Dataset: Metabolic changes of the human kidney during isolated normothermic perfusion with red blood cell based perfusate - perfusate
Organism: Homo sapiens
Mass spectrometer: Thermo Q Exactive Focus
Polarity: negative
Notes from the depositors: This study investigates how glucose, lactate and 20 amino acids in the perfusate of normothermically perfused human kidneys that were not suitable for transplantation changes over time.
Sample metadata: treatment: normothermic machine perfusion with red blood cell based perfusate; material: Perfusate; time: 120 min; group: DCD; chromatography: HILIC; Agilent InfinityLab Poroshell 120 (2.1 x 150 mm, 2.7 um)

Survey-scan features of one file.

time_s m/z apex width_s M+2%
55 134.080 3.5e4 67 -
56 100.985 5.7e4 59 -
58 217.878 3.7e4 46 -
58 235.953 3.2e4 32 -
60 371.055 3.6e4 39 -
61 134.865 2.0e5 38 -
62 433.141 3.9e4 4 -
62 101.981 5.2e4 63 -
63 141.924 3.1e4 37 -
64 140.986 5.5e4 66 -
66 197.020 4.5e4 7 -
66 204.981 3.8e4 4 -
66 378.156 3.2e4 4 -
67 279.163 9.1e4 4 -
67 337.205 5.9e4 3 -
67 393.104 5.0e4 4 -
67 79.956 5.0e4 3 -
67 96.959 4.7e4 3 -
67 222.077 4.4e4 4 -
67 299.109 4.4e4 3 -
67 309.174 2.1e5 4 -
67 350.125 1.3e5 4 -
67 349.130 6.3e4 4 -
67 263.132 6.0e4 3 -
67 323.106 4.0e4 4 -
67 365.073 2.7e5 3 -
67 552.233 4.8e4 4 -
67 125.900 3.7e4 9 -
67 531.303 3.5e4 3 -
67 381.231 3.0e4 4 -
68 188.986 1.4e5 4 -
68 353.200 1.0e5 3 -
68 96.986 7.7e4 3 -
68 208.926 4.7e4 4 -
68 245.895 1.7e5 61 -
68 206.929 7.9e4 4 -
69 183.005 1.1e5 4 -
69 136.863 7.0e4 40 -
69 190.859 3.6e4 48 -
69 397.226 4.7e4 4 -
70 279.127 6.2e4 4 -
71 172.991 1.3e5 4 -
71 250.145 1.1e5 22 -
71 182.009 8.0e4 4 -
71 367.158 4.3e4 3 -
71 156.012 3.7e4 65 -
72 172.025 6.3e4 4 -
72 369.174 5.5e4 5 -
72 157.872 1.8e5 5 -
72 179.918 7.9e4 4 -
72 146.908 5.2e4 5 -
72 159.869 4.3e4 6 -
72 181.917 3.2e4 4 -
72 180.879 3.2e4 3 -
73 178.880 8.5e4 3 -
73 91.022 8.3e4 2 -
73 281.143 4.4e4 4 -
74 221.104 2.2e5 72 -
74 695.310 1.7e5 18 -
74 214.047 3.8e4 51 -
75 355.194 4.2e4 5 -
75 371.120 8.6e4 16 -
75 127.001 6.8e4 64 -
76 341.179 1.1e5 4 -
76 165.097 3.0e4 5 -
76 388.155 4.4e4 4 -
76 447.118 3.2e4 7 -
77 233.155 1.8e5 18 -
77 367.212 1.1e5 4 -
78 376.074 4.7e4 4 -
78 164.984 3.0e4 6 -
78 194.082 1.7e5 5 -
78 327.163 9.2e4 3 -
78 253.075 7.2e4 16 -
78 208.098 3.6e4 6 -
79 397.351 2.2e5 13 -
79 452.072 6.5e4 5 -
79 196.025 3.6e4 3 -
79 323.105 3.4e4 9 -
80 300.080 3.4e4 5 -
80 238.962 3.3e4 4 -
80 361.044 3.1e4 3 -
80 301.077 3.0e4 6 -
80 255.117 2.3e5 3 -
80 285.207 1.4e5 13 -
80 340.997 3.4e4 5 -
80 285.065 9.0e4 4 -
80 166.015 3.1e4 12 -
81 141.011 2.5e5 11 -
81 143.008 7.6e4 11 -
81 92.034 4.7e4 65 -
81 179.071 3.7e4 9 -
82 233.001 3.5e4 9 -
82 528.070 3.0e4 4 -
83 153.103 1.1e5 5 -
83 313.164 3.1e4 8 -
83 96.986 7.9e4 20 -
83 213.124 6.8e4 5 -
83 101.024 4.6e4 69 -
84 136.991 3.0e4 66 -
84 279.127 3.0e4 5 -
85 211.046 1.1e5 8 -
85 299.202 3.4e4 2 -
85 159.869 3.2e4 7 -
85 186.158 3.2e4 4 -
85 341.178 5.6e4 6 -
85 222.108 3.5e4 33 -
85 227.066 2.9e4 2 -
85 227.059 1.5e5 7 -
85 524.112 1.1e5 8 -
85 206.163 5.9e4 16 -
85 398.353 3.4e4 9 -
85 369.174 3.3e4 4 -
85 203.002 3.0e4 11 -
86 145.077 1.3e5 73 -
86 257.939 1.0e5 65 -
86 188.986 1.0e5 16 -
86 137.072 7.6e4 72 -
86 332.084 5.4e4 67 -
86 415.146 5.0e4 7 -
86 226.061 1.6e5 7 -
86 257.096 1.4e5 5 -
86 146.025 1.1e5 41 -
86 362.005 7.0e4 5 -
86 376.073 4.2e4 3 -
86 381.373 6.5e4 6 -
86 227.130 4.1e4 6 -
86 180.878 4.0e4 2 -
86 248.080 4.0e4 7 -
86 239.158 3.9e4 13 -
86 259.936 3.6e4 10 -
86 116.072 3.5e4 68 -
86 186.077 3.0e4 9 -
87 167.837 1.3e5 62 -
87 373.062 1.2e5 8 -
87 232.993 1.1e5 13 -
87 213.964 3.5e4 12 -
87 152.939 3.1e4 55 -
87 167.044 8.1e4 9 -
87 508.122 4.0e4 4 -
87 147.056 3.6e4 69 -
87 179.056 6.5e4 16 -
87 172.025 4.1e4 9 -
87 388.155 3.9e4 4 -
87 412.343 3.9e4 9 -
88 299.080 2.7e5 6 -
88 316.074 1.6e5 15 -
88 389.290 1.3e5 11 -
88 411.384 1.2e5 5 -
88 521.083 1.0e5 5 -
88 319.152 8.9e4 23 -
88 450.093 8.3e4 7 -
88 389.093 8.2e4 5 -
88 232.059 7.7e4 5 -
88 433.102 7.6e4 5 -
88 673.148 6.6e4 5 -
88 599.130 6.5e4 7 -
88 225.571 5.5e4 6 -
88 394.867 4.3e4 6 -
88 363.251 2.7e5 5 -
88 132.923 1.9e5 30 -
88 169.834 1.5e5 62 -
88 267.054 1.2e5 16 -
88 126.905 1.2e5 18 -
88 433.084 8.1e4 3 -
88 433.066 7.9e4 5 -
88 344.244 6.3e4 4 -
88 287.205 5.2e4 3 -
88 600.129 5.2e4 4 -
88 163.840 4.8e4 6 -
88 345.032 4.4e4 3 -
88 246.075 2.2e5 2 -
88 359.083 8.0e4 6 -
88 171.831 8.0e4 62 -
88 113.926 7.5e4 8 -
88 151.006 7.2e4 7 -
88 185.996 5.7e4 13 -
88 191.108 4.7e4 17 -
88 243.107 4.3e4 3 -
88 130.957 4.2e4 46 -
89 445.085 2.8e5 16 -
89 301.022 2.8e5 4 -
89 375.220 2.5e5 4 -
89 329.269 2.3e5 5 -
89 449.043 1.1e5 3 -
89 181.036 1.1e5 6 -
89 397.368 1.0e5 4 -
89 581.139 1.0e5 6 -
89 568.334 9.9e4 4 -
89 169.050 9.4e4 11 -
89 211.134 9.3e4 8 -
89 365.230 8.4e4 4 -
89 330.918 7.5e4 5 -
89 746.164 7.1e4 4 -
89 463.095 6.3e4 4 -
89 595.334 6.2e4 4 -
89 333.131 6.2e4 17 -
89 125.061 6.1e4 12 -
89 317.072 5.8e4 6 -
89 395.389 5.8e4 6 -
